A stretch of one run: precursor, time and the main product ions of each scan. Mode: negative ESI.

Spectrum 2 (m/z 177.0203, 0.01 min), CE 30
(177.019 8)  (175.004 19)  (146.026 24)  (141.867 7)  (133.030 12)  (131.015 8)  (113.001 3)  (101.004 100)  (100.008 13)

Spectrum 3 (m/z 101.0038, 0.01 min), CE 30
(101.004 100)  (91.757 7)  (74.380 7)  (71.251 21)  (52.588 7)

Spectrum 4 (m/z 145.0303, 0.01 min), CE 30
(145.030 100)  (142.578 7)  (115.374 6)  (101.004 22)  (87.024 21)  (71.679 9)

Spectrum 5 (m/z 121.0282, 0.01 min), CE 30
(121.028 100)  (86.308 5)  (72.509 7)  (55.486 5)

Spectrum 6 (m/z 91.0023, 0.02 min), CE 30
(88.830 60)  (72.992 100)  (58.911 70)  (58.603 68)

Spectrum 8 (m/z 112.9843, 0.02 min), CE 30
(112.985 5)  (68.994 100)

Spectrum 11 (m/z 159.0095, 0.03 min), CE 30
(159.010 100)  (130.983 7)  (115.019 2)  (102.988 1)  (101.004 19)  (100.007 6)  (97.064 2)  (75.007 1)

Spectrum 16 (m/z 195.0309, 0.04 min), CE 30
(193.015 4)  (190.999 3)  (160.840 100)  (130.991 4)  (92.927 4)  (89.003 9)  (61.009 4)

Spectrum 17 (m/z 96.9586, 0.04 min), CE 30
(96.958 100)  (79.956 4)  (78.957 34)  (71.664 1)

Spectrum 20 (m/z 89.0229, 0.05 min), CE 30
(89.023 100)  (75.285 8)  (71.309 18)  (69.193 8)  (60.992 19)

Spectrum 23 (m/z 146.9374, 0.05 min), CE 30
(107.747 68)  (77.834 67)  (72.303 100)  (72.030 76)  (56.203 74)

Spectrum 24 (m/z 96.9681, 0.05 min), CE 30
(79.956 13)  (78.957 100)

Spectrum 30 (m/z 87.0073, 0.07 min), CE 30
(87.007 99)  (71.238 100)  (67.548 34)  (57.013 36)  (55.501 34)

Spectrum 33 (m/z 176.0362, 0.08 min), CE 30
(176.035 11)  (174.009 4)  (146.961 9)  (146.026 55)  (145.029 7)  (133.029 9)  (131.015 7)  (101.004 100)  (100.008 24)  (72.992 4)

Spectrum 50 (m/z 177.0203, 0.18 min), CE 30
(177.019 7)  (175.004 18)  (146.026 36)  (141.868 10)  (134.025 4)  (133.030 18)  (131.014 8)  (113.001 3)  (101.004 100)  (100.008 12)

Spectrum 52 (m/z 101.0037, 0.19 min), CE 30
(101.004 100)  (71.251 16)  (58.903 9)  (56.334 9)

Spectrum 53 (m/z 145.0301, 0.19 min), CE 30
(145.030 100)  (138.887 8)  (101.004 21)  (87.024 27)

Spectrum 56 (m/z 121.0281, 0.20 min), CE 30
(121.028 100)  (113.358 5)  (102.408 4)  (72.508 7)  (52.587 5)

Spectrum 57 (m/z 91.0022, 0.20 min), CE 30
(71.858 100)  (67.579 67)  (54.140 76)

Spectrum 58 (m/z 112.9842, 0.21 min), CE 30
(112.984 4)  (68.994 100)

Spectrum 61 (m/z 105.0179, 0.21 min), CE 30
(105.018 100)  (77.051 3)  (75.007 16)  (72.992 55)  (59.012 14)

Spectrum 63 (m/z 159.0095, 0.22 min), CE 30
(159.010 100)  (130.982 7)  (129.869 1)  (126.022 1)  (115.019 2)  (102.987 1)  (101.004 18)  (100.008 5)  (97.064 2)  (68.063 1)

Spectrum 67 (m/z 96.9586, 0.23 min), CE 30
(96.958 100)  (79.956 4)  (78.957 34)  (71.664 1)

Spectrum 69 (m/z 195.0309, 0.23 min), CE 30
(160.840 100)  (130.991 4)  (89.003 4)

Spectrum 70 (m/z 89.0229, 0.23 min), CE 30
(89.023 100)  (72.992 7)  (60.992 18)  (59.012 10)

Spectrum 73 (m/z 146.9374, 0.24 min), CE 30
(115.414 59)  (103.691 65)  (102.947 100)  (101.004 73)  (95.772 55)  (87.961 54)  (72.300 68)  (67.410 52)  (65.487 61)

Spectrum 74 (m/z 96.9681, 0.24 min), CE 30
(79.956 11)  (78.957 100)

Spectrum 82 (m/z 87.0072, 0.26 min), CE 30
(87.007 100)  (71.664 48)  (60.156 28)  (51.328 27)

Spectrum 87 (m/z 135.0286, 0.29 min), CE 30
(111.992 62)  (107.035 81)  (75.007 100)

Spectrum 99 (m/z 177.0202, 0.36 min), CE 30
(177.020 9)  (175.004 20)  (146.026 38)  (141.867 10)  (133.029 17)  (131.014 7)  (101.004 100)  (100.007 11)  (92.995 3)  (78.957 4)

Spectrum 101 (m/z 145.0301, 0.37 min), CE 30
(145.030 100)  (101.004 28)  (87.024 26)  (62.093 8)

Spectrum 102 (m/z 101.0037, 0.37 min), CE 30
(101.004 100)  (78.055 7)  (72.931 10)

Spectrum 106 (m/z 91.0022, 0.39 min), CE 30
(78.810 49)  (78.338 44)  (72.992 88)  (71.856 100)  (55.884 46)  (51.775 38)

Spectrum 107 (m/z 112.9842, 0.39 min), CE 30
(112.985 5)  (68.994 100)

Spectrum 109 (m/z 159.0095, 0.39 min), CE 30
(159.010 100)  (130.983 5)  (114.987 2)  (102.987 1)  (101.004 19)  (100.008 5)  (97.923 1)  (97.064 2)  (72.992 1)  (72.062 1)

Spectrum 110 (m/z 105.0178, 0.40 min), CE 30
(105.018 100)  (75.007 11)  (72.992 54)  (59.013 15)

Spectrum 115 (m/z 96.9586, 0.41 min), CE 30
(96.958 100)  (79.956 3)  (78.957 35)

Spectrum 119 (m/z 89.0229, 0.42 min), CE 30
(89.023 100)  (72.992 8)  (71.213 17)  (60.992 17)  (53.221 6)  (50.347 7)

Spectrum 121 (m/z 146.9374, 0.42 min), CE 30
(102.947 100)  (101.004 84)  (72.930 88)  (64.999 79)  (63.009 72)

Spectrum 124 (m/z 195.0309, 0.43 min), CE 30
(160.840 100)  (130.991 4)  (92.927 4)  (89.003 4)

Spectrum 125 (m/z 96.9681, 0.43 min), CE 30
(79.956 11)  (78.957 100)

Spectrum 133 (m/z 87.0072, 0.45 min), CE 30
(87.007 100)  (72.932 31)  (54.584 27)

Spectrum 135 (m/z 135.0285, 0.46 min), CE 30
(135.028 97)  (88.967 42)  (75.007 100)

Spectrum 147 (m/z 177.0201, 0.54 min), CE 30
(177.019 11)  (175.003 17)  (174.009 3)  (146.026 41)  (141.867 11)  (133.031 23)  (131.015 6)  (101.004 100)  (100.008 14)  (92.995 3)

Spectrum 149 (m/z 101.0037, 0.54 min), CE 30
(101.004 100)  (71.249 13)  (67.648 7)  (57.520 7)  (57.033 7)  (51.131 6)

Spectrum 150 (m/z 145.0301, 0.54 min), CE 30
(145.030 100)  (117.098 8)  (101.004 24)  (87.024 22)

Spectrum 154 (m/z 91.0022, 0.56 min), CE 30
(79.780 53)  (72.992 70)  (71.856 100)  (64.044 56)

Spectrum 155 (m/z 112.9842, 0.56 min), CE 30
(112.984 4)  (68.994 100)

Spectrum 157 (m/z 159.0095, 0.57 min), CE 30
(159.010 100)  (130.982 6)  (127.870 1)  (114.987 1)  (102.988 2)  (101.004 16)  (100.008 4)  (97.064 1)  (75.007 1)  (71.947 1)

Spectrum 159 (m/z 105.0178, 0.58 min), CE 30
(105.018 100)  (88.897 2)  (75.007 11)  (72.992 52)  (59.013 16)

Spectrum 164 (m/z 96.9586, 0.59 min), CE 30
(96.958 100)  (79.956 3)  (78.957 39)  (71.309 2)

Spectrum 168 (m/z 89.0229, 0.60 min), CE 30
(89.023 100)  (86.012 7)  (83.931 7)  (60.992 15)  (59.012 10)

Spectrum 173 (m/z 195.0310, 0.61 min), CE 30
(160.840 100)  (130.991 6)  (89.003 4)

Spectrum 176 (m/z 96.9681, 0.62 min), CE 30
(79.956 12)  (78.957 100)  (71.234 3)

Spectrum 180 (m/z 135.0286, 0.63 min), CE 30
(135.029 100)  (110.929 51)  (87.007 86)  (75.007 91)  (51.993 49)

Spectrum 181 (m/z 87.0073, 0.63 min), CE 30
(87.007 100)  (74.806 28)  (71.662 65)  (56.423 28)

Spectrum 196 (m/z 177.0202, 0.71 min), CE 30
(177.020 9)  (175.004 22)  (146.026 36)  (141.867 11)  (133.031 19)  (131.015 5)  (101.004 100)  (100.008 11)  (78.957 5)

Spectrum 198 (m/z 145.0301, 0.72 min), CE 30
(145.030 100)  (101.004 18)  (87.024 25)  (71.020 6)

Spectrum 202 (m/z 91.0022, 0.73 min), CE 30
(85.604 89)  (72.992 100)  (64.284 80)  (54.306 73)

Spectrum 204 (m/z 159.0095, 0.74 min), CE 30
(159.010 100)  (130.983 6)  (116.002 1)  (115.019 2)  (105.030 1)  (102.987 1)  (101.004 17)  (100.008 4)  (97.064 1)  (95.010 1)

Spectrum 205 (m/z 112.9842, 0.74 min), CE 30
(112.985 5)  (68.994 100)

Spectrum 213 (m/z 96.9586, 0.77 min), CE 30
(96.958 100)  (79.956 4)  (78.957 40)

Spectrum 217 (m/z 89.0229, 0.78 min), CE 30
(89.023 100)  (73.070 6)  (71.012 6)  (60.992 15)  (59.012 13)  (50.920 6)

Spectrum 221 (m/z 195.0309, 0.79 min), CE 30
(160.840 100)  (130.991 4)  (92.927 3)  (89.003 4)

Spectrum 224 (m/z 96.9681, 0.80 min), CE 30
(79.956 12)  (78.957 100)  (71.318 4)

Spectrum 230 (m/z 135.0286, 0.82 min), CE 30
(135.029 98)  (125.954 54)  (111.987 59)  (91.018 58)  (75.007 100)

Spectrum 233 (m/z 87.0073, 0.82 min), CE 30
(87.007 100)  (69.783 24)  (68.394 23)

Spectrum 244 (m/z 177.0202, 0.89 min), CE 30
(177.019 8)  (175.004 18)  (146.026 32)  (141.867 11)  (133.031 19)  (131.015 6)  (101.004 100)  (100.008 13)

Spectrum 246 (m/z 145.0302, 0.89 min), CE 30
(145.030 100)  (101.004 20)  (87.024 26)

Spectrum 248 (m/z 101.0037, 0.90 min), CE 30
(101.004 100)  (94.956 8)  (83.565 7)  (72.505 8)  (60.521 7)  (53.172 7)  (50.680 7)  (50.334 7)

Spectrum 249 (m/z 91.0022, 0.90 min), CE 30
(80.881 45)  (70.924 100)  (63.921 47)

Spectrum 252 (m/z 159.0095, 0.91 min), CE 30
(159.010 100)  (130.982 5)  (115.020 1)  (102.987 1)  (101.004 19)  (100.007 5)  (97.064 1)  (71.944 1)  (62.947 1)

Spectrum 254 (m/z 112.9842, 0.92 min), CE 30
(112.985 6)  (68.994 100)

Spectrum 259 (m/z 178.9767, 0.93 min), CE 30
(178.977 30)  (150.952 4)  (134.986 100)  (134.025 4)  (101.004 4)  (90.997 18)  (89.003 3)  (58.993 13)

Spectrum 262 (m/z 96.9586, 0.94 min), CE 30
(96.958 100)  (79.956 4)  (78.957 34)

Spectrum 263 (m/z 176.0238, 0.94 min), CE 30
(147.963 6)  (146.959 88)  (146.026 70)  (145.028 12)  (133.029 7)  (131.014 9)  (118.965 11)  (101.004 100)  (100.008 32)  (75.007 7)

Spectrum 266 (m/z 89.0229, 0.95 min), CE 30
(89.023 100)  (71.949 18)  (62.884 7)  (60.992 13)

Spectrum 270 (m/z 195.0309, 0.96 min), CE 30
(193.015 44)  (176.977 36)  (166.943 36)  (160.840 73)  (148.982 64)  (130.991 65)  (116.999 39)  (92.928 32)  (89.004 100)  (75.007 32)

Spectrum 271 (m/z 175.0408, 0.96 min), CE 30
(146.961 100)  (146.026 5)  (118.965 9)  (101.003 5)

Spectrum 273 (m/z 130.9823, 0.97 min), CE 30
(109.902 74)  (102.988 100)  (95.088 63)  (67.882 69)

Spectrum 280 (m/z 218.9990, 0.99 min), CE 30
(191.004 4)  (173.994 7)  (172.993 100)  (170.976 9)  (143.984 5)  (142.983 40)  (114.987 8)  (112.984 4)

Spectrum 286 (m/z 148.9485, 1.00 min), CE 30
(121.954 14)  (120.954 100)  (104.959 57)  (74.886 12)

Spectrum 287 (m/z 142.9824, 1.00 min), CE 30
(142.983 18)  (115.988 15)  (114.987 100)  (90.916 7)  (70.003 46)  (62.026 7)

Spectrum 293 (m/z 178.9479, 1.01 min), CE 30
(178.950 9)  (150.952 100)  (134.986 23)  (134.873 50)  (132.954 32)  (122.958 8)  (89.003 4)  (84.098 3)  (61.987 7)  (58.993 3)

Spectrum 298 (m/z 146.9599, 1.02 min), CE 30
(118.965 100)  (71.013 96)  (58.964 32)

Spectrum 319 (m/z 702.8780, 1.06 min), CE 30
(294.953 18)  (227.968 10)  (226.966 100)  (159.979 4)  (158.978 67)  (142.994 4)  (112.985 12)

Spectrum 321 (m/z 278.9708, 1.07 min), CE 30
(142.995 57)  (112.985 7)  (75.007 100)

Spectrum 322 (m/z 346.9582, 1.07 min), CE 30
(142.994 100)  (112.984 19)  (75.007 54)

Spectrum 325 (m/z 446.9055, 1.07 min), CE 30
(310.868 4)  (242.944 10)  (174.956 100)  (158.978 11)

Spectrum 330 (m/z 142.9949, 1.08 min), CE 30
(114.726 10)  (97.723 15)  (97.046 10)  (88.128 9)  (86.023 11)  (75.007 100)  (69.814 63)  (63.551 10)  (59.339 10)

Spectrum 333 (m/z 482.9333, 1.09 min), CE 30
(346.904 3)  (276.910 7)  (210.982 5)  (180.971 3)  (142.994 100)  (112.984 31)  (75.007 19)

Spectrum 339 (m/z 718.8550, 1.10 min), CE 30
(566.740 17)  (548.728 11)  (532.794 37)  (514.788 8)  (468.778 13)  (464.789 9)  (446.851 19)  (174.956 12)  (112.984 100)  (102.955 15)

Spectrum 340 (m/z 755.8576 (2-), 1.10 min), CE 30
(950.653 17)  (944.693 23)  (882.653 13)  (876.717 30)  (770.743 14)  (646.727 11)  (628.704 38)  (544.775 15)  (526.758 14)  (112.984 100)

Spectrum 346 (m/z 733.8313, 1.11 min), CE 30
(552.761 7)  (544.775 10)  (526.758 6)  (484.771 5)  (154.927 6)  (102.955 12)  (96.968 18)  (94.924 68)  (92.927 100)  (78.957 12)

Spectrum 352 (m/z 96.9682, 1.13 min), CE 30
(96.968 20)  (78.957 100)

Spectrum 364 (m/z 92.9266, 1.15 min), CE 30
(92.927 100)  (59.034 1)  (56.080 1)  (52.053 1)

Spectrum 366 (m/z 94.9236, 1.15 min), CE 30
(94.924 100)  (72.044 2)

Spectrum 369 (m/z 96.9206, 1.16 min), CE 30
(96.920 25)  (78.957 100)

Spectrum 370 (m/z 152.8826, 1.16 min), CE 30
(94.924 100)  (92.927 51)

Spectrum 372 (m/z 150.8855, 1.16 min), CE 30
(92.927 100)

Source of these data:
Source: Homo sapiens
Mass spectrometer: Agilent 6545 QTOF
Study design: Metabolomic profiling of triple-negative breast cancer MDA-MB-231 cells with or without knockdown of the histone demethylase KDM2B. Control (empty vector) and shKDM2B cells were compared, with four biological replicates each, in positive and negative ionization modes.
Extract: 80% methanol
Material: breast cancer cells
Genotype: KDM2B knockdown (shKDM2B)
Strain: MDA-MB-231
Sample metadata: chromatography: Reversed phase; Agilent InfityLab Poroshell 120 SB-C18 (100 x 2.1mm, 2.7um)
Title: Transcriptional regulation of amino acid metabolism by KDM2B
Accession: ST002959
